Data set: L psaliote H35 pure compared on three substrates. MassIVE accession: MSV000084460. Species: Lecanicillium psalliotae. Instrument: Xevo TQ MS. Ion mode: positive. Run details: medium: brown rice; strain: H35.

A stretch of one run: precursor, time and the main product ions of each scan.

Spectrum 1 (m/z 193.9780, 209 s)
72.9376,23
93.0351,16
107.0868,11
113.9652,100
114.9437,11
114.9986,11
115.9737,10
121.0945,31
122.0993,11
124.9643,10
125.0657,10
131.9742,16
133.0331,22
134.0382,13
135.0485,20
137.0269,12
138.9728,13
152.0052,75
153.0086,63
153.0555,30
154.0304,13
154.9701,10
155.0295,43
156.0331,9
156.9124,10
170.0143,22
170.0349,15
174.0932,20
177.0591,11
177.9974,77
178.0294,35
178.0510,16
178.0689,10
179.0947,19
181.0954,10

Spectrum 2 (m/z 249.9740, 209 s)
117.0696,6
145.0659,8
179.9986,7
189.0580,4
191.0694,4
195.0222,20
206.9872,7
207.9881,5
208.0006,4
213.0334,8
232.1361,6
234.1497,100
235.0158,6
235.1541,16

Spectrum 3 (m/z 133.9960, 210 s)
55.9378,12
80.0465,17
93.0398,11
93.0649,18
94.9654,10
96.9619,100
105.0542,31
106.0664,12
115.0581,18
128.9532,11
131.0881,17

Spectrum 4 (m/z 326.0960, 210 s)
135.0533,19
158.1239,19
172.0536,18
195.9323,100
196.0782,19
196.9488,30
202.8724,24
202.9792,34
208.1873,40
225.0162,25
225.1123,17
232.9471,21
233.0487,28
241.1049,25
243.0352,20
246.8679,20
263.0510,33
264.0526,18
266.0103,46
269.0378,17
269.0934,20
277.1540,19
281.0674,23
284.2965,22
284.9965,36
285.0307,20
285.0898,37
285.1563,42
285.1717,20
285.1862,25
286.0238,18
297.1522,19
309.1609,18
310.0764,25
310.2427,21
311.1698,45

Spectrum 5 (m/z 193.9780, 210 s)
72.9379,33
73.9324,5
107.0895,10
110.9808,7
111.0444,6
112.9667,5
113.9647,74
121.0690,7
127.0347,5
135.0485,7
147.0437,5
148.1166,7
150.0965,9
152.0867,5
152.1064,6
153.0123,8
155.0907,7
155.9986,5
158.0254,5
165.0229,12
165.0705,6
167.0277,6
173.0427,6
175.1163,5
175.1303,5
177.0620,5
177.9943,100
178.0173,7
178.0845,12
179.0450,6
179.0802,10
181.0901,5
183.1141,5
193.9792,6

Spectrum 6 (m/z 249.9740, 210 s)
117.0674,18
117.1335,13
140.9526,19
141.0731,16
145.0633,30
145.1820,12
147.0882,16
151.9997,15
160.9920,13
163.9964,15
165.0430,13
168.0744,22
180.0004,15
188.0252,14
189.0587,23
190.0103,38
191.0298,69
192.0059,14
195.0228,19
195.0671,15
208.0285,18
209.0353,26
209.0829,20
211.0526,74
212.0600,43
213.0351,13
213.1549,23
215.0633,16
217.0077,45
220.1006,23
220.1690,20
234.1415,82
234.1552,97
235.0113,42
235.0230,100
236.1501,13

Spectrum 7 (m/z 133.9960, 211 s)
78.0443,34
80.0612,58
91.0533,33
93.0350,36
96.9579,100
96.9666,39
105.0682,68
106.0682,21
107.0623,26
114.9790,18
119.0754,28
119.0844,18
128.9589,22

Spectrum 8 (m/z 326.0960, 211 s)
116.9636,13
134.0347,12
147.0439,14
160.9890,19
163.0379,21
172.8532,16
172.8638,12
173.0388,15
178.0536,14
195.9294,25
202.8693,11
202.9790,13
220.0063,14
246.8593,12
268.1019,12
269.0914,18
269.1258,12
270.0110,16
271.0266,27
272.0901,11
279.0660,15
282.0620,12
282.0914,16
282.1355,14
284.2909,31
285.0005,11
285.0974,11
285.1646,44
286.0312,18
286.0983,11
288.0235,76
288.0381,22
289.0373,100
293.0672,20
310.1073,14
326.0959,11

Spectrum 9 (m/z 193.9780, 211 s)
70.9605,14
72.9383,75
113.9643,100
114.9492,9
121.0045,7
124.9726,13
125.0139,6
132.0561,8
136.0131,13
136.9832,9
137.0119,6
145.0410,6
148.0521,19
152.0085,11
153.0179,14
155.0269,71
161.0549,9
164.9633,16
167.0702,6
167.0804,11
167.0926,11
173.0330,12
173.1238,7
175.1113,6
177.0546,11
177.0672,8
177.0926,9
177.9911,20
178.0035,10
178.0511,10
178.0769,13
180.0986,26

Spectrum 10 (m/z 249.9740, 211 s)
115.0548,18
131.0876,14
133.1094,19
134.1037,15
155.0814,14
160.0392,18
162.0505,14
185.0190,15
189.0906,13
191.0272,57
191.0403,25
194.9862,20
195.0202,18
204.9506,17
207.9192,30
209.0078,45
209.0385,41
209.0895,19
209.1306,18
210.0089,53
210.0237,15
211.0514,59
213.0669,27
213.0823,16
217.0435,14
220.1292,16
227.9759,18
231.1043,15
232.0982,14
234.0931,16
235.0190,100
235.0658,14

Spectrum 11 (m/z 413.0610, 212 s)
336.0540,9
362.0355,4
375.0979,6
380.0468,100
381.0510,22
395.0718,14
398.0583,8

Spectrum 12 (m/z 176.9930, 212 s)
89.0391,32
96.9617,12
98.9632,5
117.0337,97
118.0372,10
137.9876,5
145.0282,100
146.0327,8
149.0588,24
162.0323,7

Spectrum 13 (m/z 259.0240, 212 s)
102.9980,12
127.0343,28
133.0031,14
143.0317,10
145.0443,22
147.0236,9
153.0473,100
155.0297,28
169.0448,44
171.0223,19
171.0492,16
171.0596,48
172.0237,22
176.9590,13
177.9716,9
179.0354,10
180.0025,27
187.0551,16
187.0843,26
189.0335,10
189.0663,14
189.0824,9
197.0386,72
206.0161,14
215.0495,15
215.0632,11
215.0857,97
216.0890,13
218.0167,18
218.0367,16
219.0194,14
221.0380,16
222.0264,10
240.0905,14
241.0641,87
241.0788,23

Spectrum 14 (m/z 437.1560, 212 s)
145.0273,7
149.0644,4
177.0552,18
336.9550,5
349.0693,6
351.0879,5
366.1017,7
376.1093,4
378.0973,81
379.0979,12
380.0483,90
386.0576,17
394.0748,9
395.0703,26
395.0880,9
396.2702,6
398.0577,13
401.0873,12
402.0864,4
419.1032,9
420.1438,100
421.1460,31
422.1457,5

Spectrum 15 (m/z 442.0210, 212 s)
145.0252,9
145.0332,5
151.1128,9
177.0564,17
265.0448,4
315.9699,6
327.0590,4
336.0650,7
343.0680,4
343.9671,6
380.0460,100
381.0417,22
381.0620,18
382.0378,6
383.1013,5
384.0861,5
386.0592,52
387.0649,5
395.0674,28
396.0673,16
396.0922,6
397.1471,5
398.0592,8
399.0655,6
399.1398,5
401.0831,31
401.1156,5
402.0825,6
403.1353,5
404.0658,8
409.1528,5
425.1566,6
426.1429,6
427.1061,5
427.1668,64

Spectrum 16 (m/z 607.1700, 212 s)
117.0361,8
145.0280,38
161.0954,6
177.0545,61
178.0647,6
301.0735,5
348.8973,5
380.0461,5
397.1161,7
413.0777,100
414.0840,18
415.1430,5
431.0864,6
573.1542,4
589.1298,5
591.1766,20
592.1749,8

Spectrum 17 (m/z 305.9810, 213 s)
136.0639,5
150.0801,8
167.0273,5
171.0608,7
197.0296,4
204.0000,4
210.0140,9
213.0655,15
215.0400,4
223.0675,4
233.0702,4
239.0893,14
241.0617,5
249.0696,7
251.0370,11
251.0860,19
257.0978,8
259.0794,7
264.0775,4
264.1244,4
265.0308,8
267.0025,6
267.0177,6
267.0326,5
267.0802,15
269.0577,9
269.0893,17
269.1043,14
270.1850,6
287.1067,34
288.1135,9
288.1973,100
289.2024,11
290.2187,7
291.1295,5

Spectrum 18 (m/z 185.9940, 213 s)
77.0374,13
89.0428,26
101.0179,10
102.9497,6
102.9584,5
112.9565,4
117.0122,8
117.0331,61
118.0359,9
125.0142,5
126.8965,4
127.0125,5
142.0658,8
143.0909,13
143.9306,8
143.9794,12
144.0469,7
145.0287,98
145.1097,7
146.0338,23
148.0528,4
151.0049,4
154.0576,4
157.0676,14
157.1026,6
158.0604,28
158.0710,6
159.0812,4
161.0854,8
166.0130,10
167.0416,5
168.0498,5
169.0997,5
172.0394,100

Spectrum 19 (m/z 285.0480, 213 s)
130.0675,5
157.0749,10
159.0896,4
171.0239,7
195.0607,8
210.0126,5
213.0709,62
214.0693,5
223.0555,18
225.0396,4
225.0681,5
229.9455,5
231.0823,15
239.0860,91
240.0875,10
251.0847,57
252.0940,13
256.1389,9
256.1508,7
257.0961,66
257.1517,4
258.0963,7
267.0804,7
269.0967,100
270.0991,14

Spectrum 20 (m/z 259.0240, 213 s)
93.0571,22
108.0890,16
133.0001,100
137.9666,23
138.0610,29
153.0493,62
157.0295,21
158.0632,15
171.0600,69
175.0582,19
175.9722,40
179.0374,21
185.0465,15
187.0569,25
197.0347,38
200.0725,47
202.0296,16
207.0397,16
213.0779,19
215.0472,24
215.0890,35
216.0967,19
217.0759,38
219.0256,19
221.0786,50
222.0253,25
223.0538,23
224.0618,13
228.0670,47
229.0683,14
231.0767,19
232.1042,15
240.0837,19
241.0650,54
244.1176,30

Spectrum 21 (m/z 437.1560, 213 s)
145.0264,21
161.0654,21
178.0564,25
207.0660,18
219.0805,14
253.0181,16
260.2031,21
274.0968,15
283.0268,21
283.1310,26
284.6937,21
309.2299,40
311.0067,16
321.1791,14
332.0124,31
353.2358,23
354.2334,35
355.2458,100
361.1478,24
378.1025,44
379.0040,20
380.0275,24
380.0482,20
391.4126,35
395.1050,20
396.2713,50
397.2772,17
400.0461,42
401.1496,32
402.1438,14
414.2725,31
420.1444,80
421.1263,15
421.1495,48
421.1783,25
421.2001,20

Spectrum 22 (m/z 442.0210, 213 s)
102.0885,47
133.0829,32
190.9680,34
222.0076,32
234.9852,30
259.0804,50
267.0383,76
267.1186,31
269.0938,46
285.0862,34
286.0398,43
287.1012,51
301.0325,44
320.0063,47
321.0473,28
327.1306,39
329.0269,39
329.3829,43
331.0145,38
335.1440,39
346.0857,39
355.0927,66
363.1342,31
363.8560,45
378.0250,39
386.0879,29
387.1268,53
398.0385,35
398.1560,57
401.1510,31
403.0687,73
405.1038,34
409.0585,30
424.1818,35
425.0492,100
428.0718,39

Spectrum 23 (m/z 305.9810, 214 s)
107.0858,20
175.0590,12
207.0563,13
213.0701,23
215.0806,8
221.0300,13
221.0759,10
223.8602,13
225.0232,16
227.0871,23
231.0790,15
239.0782,21
239.0894,10
241.0708,10
246.0058,8
250.0973,10
251.0476,13
251.0880,22
257.0969,18
258.1006,12
259.0735,15
265.0236,15
265.0620,11
267.0048,18
267.0175,9
267.0822,40
269.0605,14
269.0984,51
270.1055,13
287.1066,72
287.1414,12
288.1966,100
289.1898,23
289.2026,15
290.2033,19
291.0847,11

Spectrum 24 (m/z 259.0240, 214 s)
119.0887,33
123.0817,33
128.0623,24
133.0009,81
145.0795,25
158.1088,23
165.8401,78
169.0396,26
173.0635,49
178.0860,29
198.9741,24
200.0698,42
201.0666,23
203.0654,34
203.0770,26
213.0759,25
215.0935,45
219.0559,37
221.0389,55
227.0845,25
228.0332,27
228.0649,69
230.1585,29
231.0732,35
232.0997,41
239.0923,32
240.0901,28
241.0416,26
241.0623,71
241.0958,74
242.0863,30
243.1506,23
244.0728,26
244.1115,100

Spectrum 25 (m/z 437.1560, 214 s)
89.0600,16
137.0580,17
175.0504,16
175.1192,15
211.0607,14
239.0576,18
309.0795,24
315.1043,14
321.0135,14
321.3100,17
334.9272,21
337.1956,15
340.1391,20
353.0572,16
353.1126,21
354.0352,24
355.2397,52
357.1462,20
372.0446,22
373.0905,19
375.2315,28
380.0985,16
380.8574,19
391.0907,16
392.1768,15
393.0695,23
395.1192,17
395.2852,36
396.2712,100
397.0469,16
397.0943,18
397.2740,33
401.0467,17
420.1250,64
420.1461,22
421.1622,47

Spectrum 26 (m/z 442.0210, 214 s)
89.0613,54
102.0929,34
133.0868,36
159.9860,33
177.0936,60
189.0473,27
199.1222,30
201.0382,34
202.1053,34
225.0811,28
227.0828,30
241.0717,100
246.0130,24
267.0845,46
269.0931,32
281.0953,30
287.1058,24
352.2489,36
357.0239,25
359.1610,43
361.1967,26
381.0520,29
381.1043,57
384.8983,60
399.1511,26
399.1816,81
400.0492,32
400.1032,40
401.2167,34
404.0661,29
407.1611,46
423.0917,28
423.1457,43
425.1697,33
426.1147,39
427.1376,26

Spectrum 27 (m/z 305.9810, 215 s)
197.0742,7
223.0626,7
223.8630,4
227.0860,100
245.0943,15
250.0289,7
267.0815,5
268.1125,13

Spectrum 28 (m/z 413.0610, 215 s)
116.9753,23
157.2055,22
193.0221,21
227.0874,53
238.0276,45
240.9296,23
256.0357,32
256.0842,25
257.1708,23
268.0377,33
284.9911,45
309.1125,23
312.0561,32
315.1822,19
327.0577,38
331.1472,19
336.0988,23
338.1075,20
351.0769,28
352.0581,24
352.9568,21
353.1475,24
365.1482,76
367.1702,52
368.2114,33
371.1122,53
373.1670,31
375.1431,29
377.1527,100
380.0239,40
391.9348,20
395.0311,26
395.0797,26
395.1411,32
395.1681,43
397.1876,23

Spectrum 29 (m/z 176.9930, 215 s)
70.9571,4
89.0368,21
89.0446,17
96.9617,98
97.9575,4
98.9618,21
117.0339,80
118.0354,5
119.0504,5
128.9509,20
130.0545,7
132.0238,9
134.0367,8
136.8767,5
137.9881,55
138.0143,7
139.9796,6
139.9893,25
145.0288,100
145.1066,7
146.0330,14
149.0598,26
150.0698,6
152.0166,7
164.0572,4

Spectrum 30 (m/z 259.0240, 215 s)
79.0584,38
111.0847,37
116.1077,70
123.1201,31
128.0591,31
133.0017,78
136.0671,44
143.9078,30
153.0566,30
156.1065,39
171.0232,54
173.0537,30
174.0637,73
177.1639,86
179.0638,32
197.0595,44
199.0211,60
199.0752,40
201.0946,60
205.0422,77
215.0813,31
215.1266,37
216.0632,65
216.1380,47
218.0132,90
219.0539,55
220.0625,30
221.0362,32
222.0193,31
241.0615,100
243.0843,62
244.0676,34
244.1249,30
245.1005,45
247.9297,35
259.0205,39

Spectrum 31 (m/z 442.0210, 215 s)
123.1249,18
191.0134,15
211.0580,21
229.0615,47
234.0858,21
238.0247,17
241.0755,100
244.1562,31
249.0156,17
261.0486,22
262.0260,17
284.0075,15
285.0921,26
287.0249,15
296.1354,21
313.1088,18
317.9792,18
330.9499,52
338.9710,18
340.1537,15
341.0611,18
343.0024,16
353.0000,15
355.1195,18
374.4583,15
380.2429,23
382.2928,17
383.0677,24
395.2137,20
399.1805,18
403.0740,28
403.1143,17
423.1507,31
423.2219,15
425.0758,18
425.4295,17

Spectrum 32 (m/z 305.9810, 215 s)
136.0611,42
162.0790,58
163.0750,8
189.9272,5
197.0787,8
210.0024,4
219.0593,7
221.0752,5
223.0617,8
223.8666,14
225.0310,4
227.0359,9
227.0873,100
228.0945,10
241.0714,4
245.0977,12
245.1094,4
249.0713,7
262.1626,5
265.0668,5
266.0927,4
267.0750,10
268.1166,7
269.0944,4
281.0803,6
284.0822,6
289.0271,6
290.1618,33
290.1970,12
291.1064,5

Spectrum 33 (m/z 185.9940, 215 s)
61.9267,35
78.9483,15
84.9937,7
89.0401,17
91.0544,9
101.0414,7
102.9592,9
109.9880,5
117.0356,100
127.0263,8
129.0722,6
130.0566,30
140.1452,11
143.0882,18
143.9289,9
144.0912,9
145.0058,21
145.0303,94
146.0653,14
146.9841,8
147.0469,7
148.0320,6
158.0619,32
158.0748,7
159.0397,12
167.1073,6
171.1257,10
172.0375,32
172.0528,7
174.1078,14

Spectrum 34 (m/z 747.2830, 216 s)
117.0350,9
119.0888,9
145.0283,11
162.0556,10
177.0527,35
207.0597,9
208.0658,9
317.9886,11
361.0968,24
363.0567,15
373.0608,10
374.0593,9
379.1007,28
391.1002,78
392.1034,17
393.0396,10
409.1084,100
409.1347,27
410.1206,30
411.1088,13
415.0516,10
476.7446,11
493.8949,22
516.7960,13
516.9465,11
525.1586,16
525.1774,24
527.1447,17
528.3592,9
548.1816,16
567.1972,15
687.2031,18
689.1950,58
690.2065,36
713.2029,13
731.2210,18

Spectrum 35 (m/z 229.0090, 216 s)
96.9538,48
125.0698,41
135.0446,34
136.0870,35
148.0078,80
148.9064,96
148.9958,54
149.0109,45
150.9904,59
153.0520,55
161.1004,34
163.0691,36
165.0483,55
169.1079,73
171.1183,32
173.0197,41
175.0745,95
181.0727,33
188.0068,48
188.0395,34
188.0775,100
190.0191,46
190.0472,59
191.0172,41
191.0313,59
192.0322,55
198.0314,34
211.0529,46
212.0332,100
213.0662,47
215.0831,36

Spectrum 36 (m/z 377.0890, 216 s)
145.0262,14
174.0867,5
175.9882,11
175.9984,11
177.0548,20
194.0025,6
231.1501,6
260.1659,8
277.9950,5
292.0542,5
293.0527,6
293.9825,15
294.9817,7
303.0458,6
307.0708,4
315.1202,10
319.0217,5
321.0380,12
323.9519,5
335.0762,6
335.1531,7
335.1769,5
337.0247,21
337.0935,10
339.0240,7
339.0501,10
344.0712,6
344.0895,4
347.0110,5
358.0976,5
359.1058,100
360.1094,19
361.1140,9

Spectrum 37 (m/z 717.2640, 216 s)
145.0288,9
177.0551,30
273.0300,4
291.0479,7
321.0567,4
333.0558,5
361.0821,13
361.0966,12
363.0617,9
379.1007,100
380.1080,11
381.1112,5

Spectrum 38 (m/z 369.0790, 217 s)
131.0284,17
159.0571,22
175.0407,69
177.0560,27
184.0424,27
204.9943,30
207.0155,16
207.0647,100
245.0936,30
246.0208,21
262.0787,24
283.1474,20
287.0053,36
289.0539,16
289.1144,44
289.9764,19
289.9929,24
305.1349,23
307.1467,48
307.2493,19
313.0190,27
316.0185,57
327.0501,17
327.0759,45
328.0798,23
329.1421,24
330.1404,17
331.0767,25
333.1184,35
333.1598,26
351.0909,68
352.1498,17
353.1458,20
354.0599,41
354.1057,32
355.0711,44

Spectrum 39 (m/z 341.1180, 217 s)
125.0292,12
135.0239,9
145.0260,10
177.0551,9
178.0596,25
188.9780,10
197.1149,9
201.0663,9
201.0765,11
233.9644,14
236.0705,10
258.0553,8
274.9370,25
283.1223,10
296.1016,12
300.0951,18
301.0763,43
301.1357,11
301.9232,8
302.9210,37
303.0415,8
305.1319,100
306.1366,27
308.0246,8
309.1298,9
318.0801,11
322.1967,12
323.0647,20
323.1039,13
323.1465,64
324.1273,10
325.1106,23
325.1452,8
326.1060,19
327.1884,16
328.0731,9

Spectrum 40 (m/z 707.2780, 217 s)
123.0400,23
138.1251,19
147.0473,28
149.0544,19
162.0553,20
175.0402,20
177.0529,75
177.1494,17
177.2115,36
207.0645,72
374.1227,18
384.0298,34
390.0214,17
398.0520,41
408.1260,25
432.1522,17
433.9693,39
462.0563,100
467.0929,21
469.1061,18
469.5494,18
481.5481,28
492.1558,23
496.9756,16
502.1506,32
505.3663,20
515.0645,23
533.1183,24
544.0722,17
600.9721,16
609.0537,19
613.4902,18
652.5767,17
653.0856,16
673.0238,18
686.1075,23
